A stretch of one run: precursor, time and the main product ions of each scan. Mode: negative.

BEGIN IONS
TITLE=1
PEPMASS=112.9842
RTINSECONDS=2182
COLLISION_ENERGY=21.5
59.0488 21
68.9942 999
112.9842 103
END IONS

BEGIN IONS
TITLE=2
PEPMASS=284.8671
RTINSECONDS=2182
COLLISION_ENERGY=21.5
112.9840 140
146.1379 23
158.8898 111
252.8770 999
END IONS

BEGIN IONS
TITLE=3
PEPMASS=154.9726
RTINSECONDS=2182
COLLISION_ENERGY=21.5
58.9900 109
60.9856 244
68.9942 174
112.9842 999
154.9723 32
END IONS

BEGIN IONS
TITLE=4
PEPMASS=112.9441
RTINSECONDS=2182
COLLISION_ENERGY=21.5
59.0488 21
68.9942 999
END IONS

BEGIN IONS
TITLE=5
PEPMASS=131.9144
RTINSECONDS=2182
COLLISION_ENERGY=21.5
94.0437 32
96.0294 39
96.1044 33
99.9244 126
99.9541 34
100.9322 39
112.1220 30
115.9194 999
117.9387 33
END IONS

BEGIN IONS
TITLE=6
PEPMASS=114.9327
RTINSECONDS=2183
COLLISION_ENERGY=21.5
68.9942 583
70.9103 176
71.0486 30
97.9299 85
99.9242 361
114.9327 999
END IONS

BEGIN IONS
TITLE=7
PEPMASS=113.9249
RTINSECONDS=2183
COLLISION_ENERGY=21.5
57.0330 35
59.0487 47
68.9942 999
69.9976 864
97.9297 44
113.9249 371
END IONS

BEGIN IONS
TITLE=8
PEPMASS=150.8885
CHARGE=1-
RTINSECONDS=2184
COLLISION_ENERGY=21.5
53.0023 52
76.0323 57
92.8770 62
93.0328 145
118.8983 999
150.8886 292
END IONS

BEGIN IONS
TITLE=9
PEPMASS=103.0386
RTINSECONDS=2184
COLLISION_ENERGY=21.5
57.0331 999
59.0487 281
103.0386 160
END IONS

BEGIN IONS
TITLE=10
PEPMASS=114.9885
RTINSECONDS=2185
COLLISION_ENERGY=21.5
62.0608 50
68.9942 999
70.8838 106
70.8880 244
71.0489 51
97.9297 241
99.9244 932
104.1110 51
114.9883 129
END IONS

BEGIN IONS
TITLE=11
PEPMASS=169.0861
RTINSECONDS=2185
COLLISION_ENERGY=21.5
71.0485 89
92.0394 48
125.0598 69
125.0960 999
169.0860 503
END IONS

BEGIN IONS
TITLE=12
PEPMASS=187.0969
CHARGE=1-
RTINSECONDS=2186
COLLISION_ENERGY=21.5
99.9243 58
115.9204 31
119.9452 33
125.0958 306
142.1382 28
142.8968 176
143.8980 248
158.8922 303
159.8927 349
169.0874 32
187.0968 999
END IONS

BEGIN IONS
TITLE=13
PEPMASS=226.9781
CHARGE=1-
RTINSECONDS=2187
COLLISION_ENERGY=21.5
68.9942 77
69.9332 21
112.9842 999
END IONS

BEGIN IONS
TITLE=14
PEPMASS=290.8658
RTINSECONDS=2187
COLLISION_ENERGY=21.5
164.8882 93
258.8474 26
258.8757 999
290.8654 40
END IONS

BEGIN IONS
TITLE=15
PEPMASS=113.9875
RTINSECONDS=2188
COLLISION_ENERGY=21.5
57.0330 29
59.0487 50
68.9942 999
69.9976 878
97.9297 61
113.9876 166
END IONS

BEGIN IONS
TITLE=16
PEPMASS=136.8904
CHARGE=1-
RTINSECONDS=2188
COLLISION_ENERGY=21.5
93.0331 63
93.0443 70
106.0373 21
136.8905 999
END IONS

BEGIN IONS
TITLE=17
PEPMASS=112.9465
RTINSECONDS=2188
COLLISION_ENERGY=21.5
59.0487 21
68.9942 999
END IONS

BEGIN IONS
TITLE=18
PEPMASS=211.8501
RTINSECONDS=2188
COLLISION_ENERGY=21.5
118.9227 246
153.0847 25
160.9563 27
179.8583 999
180.8584 457
211.8478 224
END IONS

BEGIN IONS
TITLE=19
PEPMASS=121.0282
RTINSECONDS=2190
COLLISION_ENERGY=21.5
52.0548 35
93.0031 37
94.0283 46
95.0790 31
113.1186 33
121.0281 999
END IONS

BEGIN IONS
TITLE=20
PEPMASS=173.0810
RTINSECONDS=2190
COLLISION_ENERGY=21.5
59.0123 115
70.0084 758
70.0127 142
78.9528 76
111.0802 755
112.9842 149
129.8789 73
173.0810 999
END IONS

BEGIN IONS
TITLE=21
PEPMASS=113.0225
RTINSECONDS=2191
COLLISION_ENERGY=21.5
68.9942 999
END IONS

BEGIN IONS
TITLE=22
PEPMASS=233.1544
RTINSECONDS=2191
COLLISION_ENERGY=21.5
83.0484 25
112.9841 70
138.9988 197
157.8842 72
158.8830 43
158.8928 69
159.8927 59
187.9352 19
188.9409 46
200.9393 224
201.9401 283
233.1543 999
END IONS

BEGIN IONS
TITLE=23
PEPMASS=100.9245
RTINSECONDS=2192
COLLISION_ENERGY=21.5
87.9191 29
100.9244 999
END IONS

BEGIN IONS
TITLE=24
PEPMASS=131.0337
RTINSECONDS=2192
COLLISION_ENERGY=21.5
85.0644 278
87.0438 489
99.9245 283
113.9251 999
131.0334 311
END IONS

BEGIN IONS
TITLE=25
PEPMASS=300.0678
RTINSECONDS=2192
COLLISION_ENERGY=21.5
68.9941 93
112.9842 999
187.9401 176
231.9317 157
243.9289 104
255.9299 236
257.7877 69
END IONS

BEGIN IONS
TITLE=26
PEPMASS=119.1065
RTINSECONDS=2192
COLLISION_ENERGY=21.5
51.9745 289
61.9865 536
82.0338 288
100.9243 999
101.9228 642
104.9507 324
END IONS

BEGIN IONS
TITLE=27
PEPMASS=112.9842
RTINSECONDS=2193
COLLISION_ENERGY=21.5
59.0487 23
68.9942 999
112.9842 103
END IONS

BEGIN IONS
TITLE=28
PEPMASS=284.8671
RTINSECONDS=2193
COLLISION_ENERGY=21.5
68.9945 20
112.9843 139
158.8893 95
252.8769 999
284.8673 32
END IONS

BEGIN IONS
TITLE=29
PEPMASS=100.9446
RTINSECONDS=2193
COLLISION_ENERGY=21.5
83.9296 23
100.9446 999
END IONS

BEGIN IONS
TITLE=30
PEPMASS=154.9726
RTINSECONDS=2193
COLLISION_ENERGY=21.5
58.9900 109
60.9856 272
68.9942 160
71.0190 79
111.0802 37
112.9842 999
154.9728 23
END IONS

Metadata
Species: Solanum lycopersicum
Mass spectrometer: Thermo Q Exactive Plus Orbitrap
Strain: Moneymaker
Material: roots
Method: C30 reversed phase, negative mode
Extract: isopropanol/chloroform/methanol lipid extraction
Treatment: hypoxia (48 h waterlogging)
Run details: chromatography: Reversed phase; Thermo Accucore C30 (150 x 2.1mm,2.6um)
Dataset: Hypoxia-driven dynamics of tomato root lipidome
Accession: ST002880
